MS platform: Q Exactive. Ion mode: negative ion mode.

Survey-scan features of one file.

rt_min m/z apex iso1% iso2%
4.40 161.010 3.1e6 - -
4.40 218.104 6.8e5 12 -
4.43 135.030 1.6e6 - -
4.43 73.030 1.2e6 - -
4.47 174.099 2.5e6 - -
4.50 149.046 5.7e6 6 -
4.50 164.072 1.4e6 9 -
4.50 222.034 1.3e6 20 -
4.50 111.009 1.1e6 - -
4.50 393.049 8.6e5 - -
4.50 465.051 8.3e5 - -
4.50 420.048 7.7e5 - -
4.52 89.025 1.8e7 - -
4.57 421.044 2.9e6 - -
4.62 135.030 1.4e6 - -
4.67 89.025 1.1e7 - -
4.70 410.084 9.9e5 - -
4.82 94.981 2.2e6 - -
4.87 409.081 6.0e6 - -
4.87 258.062 2.9e6 - -
4.87 408.084 1.6e6 - -
4.87 367.053 1.1e6 16 4
4.90 130.088 1.1e6 - -
4.97 89.025 4.9e6 - -
5.00 163.025 1.8e6 - -
5.02 111.009 1.3e6 - -
5.05 130.088 4.3e6 - -
5.15 163.025 3.1e6 - -
5.17 75.009 1.8e6 - -
5.17 103.004 1.0e6 4 -
5.20 137.105 2.5e6 - -
5.22 85.030 9.3e5 - -
5.22 407.065 6.9e5 - -
5.37 144.031 8.3e5 - -
5.40 135.030 1.7e6 - -
5.60 102.020 6.2e5 - -
5.62 85.030 1.5e6 - -
5.65 89.025 3.1e6 - -
5.65 111.009 2.9e6 - -
5.65 112.988 1.6e6 - -
5.65 87.009 6.2e5 - -
5.67 135.030 2.1e6 - -
5.72 75.009 8.8e5 - -
5.75 135.030 2.4e6 - -
5.77 391.034 4.4e6 13 -
5.77 149.046 1.5e6 - -
5.77 390.037 1.1e6 - -
5.80 221.031 4.7e6 - -
5.82 83.014 1.0e6 - -
5.82 103.004 7.0e5 - -
5.85 102.020 2.1e6 4 -
5.91 413.058 6.3e6 14 -
5.91 349.059 7.4e5 - -
5.92 129.020 3.0e7 5 1
5.92 347.027 5.8e6 15 3
5.92 190.036 5.6e6 6 -
5.92 111.009 5.6e6 5 -
5.92 383.048 5.3e6 13 4
5.92 112.988 4.2e6 - -
5.92 365.037 2.0e6 17 3
5.92 177.041 1.9e6 8 -
5.92 83.014 1.1e6 5 -
5.92 75.009 6.8e5 - -
5.92 115.004 6.4e5 - -
5.94 364.053 1.4e6 16 -
5.94 173.010 1.5e7 - -
5.94 233.031 8.3e6 10 2
5.94 147.030 7.0e6 - -
5.94 142.999 6.7e6 - -
5.94 99.009 6.7e6 4 -
5.94 85.030 3.0e6 - -
5.94 409.044 1.8e6 15 -
5.94 401.058 1.7e6 - -
5.94 144.007 7.8e5 - -
5.99 102.020 2.0e6 - -
6.02 87.009 1.5e6 - -
6.02 174.013 1.1e6 21 -
6.02 101.025 1.0e6 - -
6.04 191.020 2.8e7 7 -
6.04 355.053 6.8e6 13 3
6.04 363.039 3.2e6 - -
6.04 135.030 3.2e6 - -
6.04 209.031 2.0e6 6 -
6.04 226.997 1.3e6 - -
6.04 165.041 1.3e6 - -
6.04 362.042 8.0e5 - -
6.37 111.009 2.1e6 - -
6.37 112.988 1.5e6 - -
6.39 163.025 1.7e7 - -
6.44 85.030 9.6e5 - -
6.52 173.010 5.2e6 - -
6.52 99.009 2.7e6 - -
6.52 89.025 1.9e6 - -
6.52 111.009 1.9e6 - -
6.52 112.988 1.3e6 - -
6.52 85.030 9.6e5 - -
6.54 135.030 3.6e6 - -
6.54 335.044 3.1e6 13 -
6.54 334.047 7.5e5 - -
6.59 111.009 1.5e6 - -
6.64 87.009 7.7e5 - -
6.67 111.009 1.5e6 - -
6.67 75.009 6.7e5 - -
6.82 111.009 1.4e6 - -
6.85 164.029 1.0e6 - -
6.85 112.988 9.1e5 - -
6.85 87.009 7.7e5 - -
6.85 307.049 6.2e5 9 -
6.95 135.030 3.3e6 - -
6.95 175.025 2.9e6 - -
7.00 122.086 1.2e6 - -
7.00 116.072 7.9e5 - -
7.07 111.009 1.1e6 - -
7.07 391.070 6.3e5 14 -
7.10 163.025 1.7e7 - -
7.15 114.056 4.0e6 - -
7.15 120.070 8.6e5 - -
7.15 201.026 7.1e5 11 13
7.22 455.086 4.1e6 16 4
7.22 146.046 2.2e6 6 -
7.22 437.076 1.1e6 14 4
7.22 454.089 8.8e5 - -
7.22 376.058 7.3e5 - -
7.24 377.054 2.7e6 - -
7.24 274.057 1.3e6 12 1
7.24 254.016 1.0e6 - -
7.24 454.102 8.6e5 - -
7.25 187.025 8.5e6 7 1
7.25 172.026 6.4e6 7 1
7.25 175.025 3.6e6 6 -
7.25 128.036 2.1e6 5 -
7.25 75.009 1.3e6 - -
7.25 154.999 1.2e6 7 -
7.25 203.020 1.0e6 9 -
7.25 157.026 6.5e5 - -
7.25 119.035 6.3e5 - -
7.25 223.046 6.2e5 9 -
7.27 395.065 7.6e5 15 -
7.27 142.015 7.2e5 - -
7.30 112.988 6.9e5 - -
7.32 394.081 1.4e6 14 4
7.35 115.004 5.8e6 4 1
7.35 174.041 9.9e5 7 -
7.35 152.996 6.1e5 - -
7.37 423.060 4.6e6 16 4
7.37 391.034 1.7e6 15 2
7.37 383.048 1.7e6 13 4
7.37 422.063 1.1e6 - -
7.37 409.044 6.7e5 - -
7.40 191.020 1.7e7 7 1
7.40 112.988 7.5e5 - -
7.42 180.067 1.5e6 9 -
7.45 190.094 2.1e6 - -
7.45 461.075 1.2e6 17 4
7.50 88.004 7.6e5 - -
7.52 105.019 4.9e6 - -
7.55 261.062 1.0e7 12 2
7.55 99.009 1.8e6 - -
7.55 171.030 1.6e6 8 -
7.55 217.036 1.1e6 - -
7.57 111.009 1.4e6 - -
7.60 219.032 2.2e6 8 5
7.62 305.033 8.7e5 - -
7.62 375.075 8.4e5 - -
7.62 476.086 1.4e6 17 -
7.62 320.044 1.4e6 16 -
7.62 87.009 1.2e6 - -
7.67 206.031 9.9e6 7 2
7.70 421.055 7.3e5 - -
7.74 406.044 1.1e6 - -
7.75 135.030 2.9e6 - -
7.75 115.004 1.0e6 - -
7.82 87.009 1.2e6 - -
7.87 440.086 8.5e5 - -
7.90 469.101 1.5e6 18 -
7.90 323.063 9.5e5 12 3
7.90 330.048 6.2e5 - -
7.92 130.015 1.8e6 - -
7.95 88.004 1.1e6 - -
7.95 71.014 7.2e5 - -
7.97 401.058 7.7e5 - -
7.97 209.031 3.4e6 7 2
7.97 94.981 2.0e6 - -
7.97 99.009 1.9e6 - -
7.97 103.004 1.5e6 - -
7.97 87.009 1.5e6 4 -
8.00 115.004 1.2e6 - -
8.00 173.001 7.9e5 - -
8.05 373.023 9.4e5 - -
8.05 261.026 8.2e5 13 -
8.07 87.009 1.6e6 - -
8.07 128.983 8.2e5 - -
8.07 369.008 7.1e5 19 -
8.07 355.012 6.2e5 22 -
8.10 173.010 1.7e8 7 1
8.10 142.999 1.2e7 5 1
8.10 335.044 7.5e6 - -
8.10 317.033 4.9e6 12 -
8.10 345.028 4.8e6 10 2
8.10 309.047 3.0e6 10 2
